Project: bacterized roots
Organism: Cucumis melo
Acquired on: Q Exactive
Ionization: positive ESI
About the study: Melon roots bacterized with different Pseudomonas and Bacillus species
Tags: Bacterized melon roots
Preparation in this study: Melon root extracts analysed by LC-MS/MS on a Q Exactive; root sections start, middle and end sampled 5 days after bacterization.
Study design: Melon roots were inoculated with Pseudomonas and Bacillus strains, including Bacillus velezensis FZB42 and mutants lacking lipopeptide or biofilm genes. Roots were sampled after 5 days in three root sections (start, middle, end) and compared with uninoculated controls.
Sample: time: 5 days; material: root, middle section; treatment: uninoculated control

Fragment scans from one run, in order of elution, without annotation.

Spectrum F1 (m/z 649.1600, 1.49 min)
mass;Abundance
93.0070;0.05
98.9754;0.25
107.0491;0.27
116.9860;0.06
158.9967;1.00
177.0072;0.31
219.0180;0.28
233.0335;0.22
234.1342;0.08
275.0428;0.38
310.7054;0.06
335.0653;0.41
353.0761;0.35
441.1057;0.08
483.1209;0.08

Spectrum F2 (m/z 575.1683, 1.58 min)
mass;Abundance
98.9753;0.04
107.0492;0.79
132.9803;0.03
150.9917;0.13
158.9969;0.04
170.9970;0.06
174.9919;0.15
179.1782;0.03
181.0172;0.03
189.0072;0.06
190.9877;0.21
193.0024;0.34
201.0067;0.05
208.9972;0.53
217.0017;0.04
219.0179;0.43
237.0290;0.23
239.0228;0.13
249.0284;0.14
259.0115;0.03
267.0386;0.05
277.0229;0.79
291.6880;0.03
295.0332;0.82
296.1999;0.03
318.0514;0.04
383.0651;1.00
395.1023;0.05
401.0726;0.03
441.1073;0.21
443.3529;0.03
489.9999;0.03

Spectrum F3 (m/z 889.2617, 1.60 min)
mass;Abundance
84.9599;0.01
98.9752;0.01
107.0493;0.22
116.9860;0.01
158.9966;0.02
164.0828;0.01
170.9967;0.06
174.9912;0.07
178.9858;0.01
181.0180;0.01
189.0072;0.02
193.0019;0.13
198.9911;0.02
201.0070;0.05
205.0013;0.02
217.0021;0.02
219.0178;0.28
237.0287;0.12
239.0228;0.04
247.0131;0.02
277.0232;0.45
281.0335;0.04
295.0334;0.43
307.0467;0.01
325.0622;0.01
330.7726;0.01
360.0329;0.01
381.0710;0.02
383.0653;1.00
395.1051;0.02
441.1089;0.12
459.0804;0.10
487.1132;0.10
503.7643;0.01
761.2062;0.01

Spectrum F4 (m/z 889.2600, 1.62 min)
mass;Abundance
107.0495;0.27
169.1262;0.03
170.9967;0.04
174.9919;0.05
193.0021;0.15
201.0067;0.04
205.0029;0.02
210.9079;0.02
219.0181;0.28
237.0283;0.04
247.0118;0.03
262.7546;0.02
269.8242;0.03
276.2750;0.03
277.0229;0.51
295.0338;0.31
326.0642;0.03
383.0654;1.00
441.1056;0.16
459.0829;0.06
487.1127;0.06

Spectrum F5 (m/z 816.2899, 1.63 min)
mass;Abundance
76.0218;0.16
94.1245;0.02
107.0492;0.36
130.0510;0.02
144.0111;0.02
162.0223;0.29
179.0486;1.00
182.0634;0.04
233.0589;0.15
285.0905;0.16
308.0899;0.24
414.1327;0.27

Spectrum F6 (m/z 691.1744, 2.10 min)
mass;Abundance
98.9754;0.22
107.0492;0.55
112.9909;0.14
116.9858;0.12
131.0016;0.16
149.0123;0.06
158.9965;0.30
173.0122;1.00
177.0071;0.22
182.9965;0.06
191.0228;0.36
201.0070;0.62
215.0233;0.15
219.0173;0.39
223.0280;0.05
229.0382;0.06
233.0334;0.49
237.0284;0.06
247.0487;0.10
257.0333;0.74
261.0276;0.21
265.0387;0.07
275.0439;0.54
279.0536;0.06
289.0584;0.05
303.0390;0.07
317.0541;0.70
331.0698;0.08
335.0652;0.07
349.0818;0.12
377.0756;0.61
391.0924;0.09
395.0862;0.29
419.0861;0.06
483.1207;0.10
525.1296;0.18

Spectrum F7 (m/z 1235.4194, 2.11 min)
mass;Abundance
107.0492;0.32
157.0475;0.01
245.0633;0.77
361.1109;1.00
523.1614;0.01
629.2054;0.84
777.9887;0.01
1224.6172;0.01

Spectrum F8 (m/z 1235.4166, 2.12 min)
mass;Abundance
107.0491;0.38
147.1229;0.02
185.0427;0.02
245.0633;0.71
301.0813;0.02
361.1109;1.00
575.6973;0.02
629.2055;0.88
736.6889;0.02
809.4785;0.02

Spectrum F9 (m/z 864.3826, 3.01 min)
mass;Abundance
231.7672;0.02
264.7478;0.02
293.8365;0.02
351.1426;0.18
441.2291;0.03
495.6842;0.02
520.2427;0.02
566.2492;0.02
683.3403;0.10
685.3557;1.00
743.3421;0.03
767.0151;0.02
804.3629;0.03
864.3835;0.33

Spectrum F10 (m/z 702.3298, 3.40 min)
mass;Abundance
167.2118;0.06
321.3789;0.06
521.2879;0.29
523.3044;1.00
702.3261;0.13

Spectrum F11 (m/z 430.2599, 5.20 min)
mass;Abundance
91.0545;0.01
95.0856;0.01
133.0650;1.00
251.1281;0.20
311.2946;0.60

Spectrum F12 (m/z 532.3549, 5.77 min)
mass;Abundance
76.0401;0.02
110.1141;0.02
119.0852;0.02
259.1521;0.02
263.0463;0.15
281.2632;0.02
319.1093;0.37
375.1725;1.00
428.4646;0.02
431.2350;0.37
487.2967;0.26
532.3563;0.14
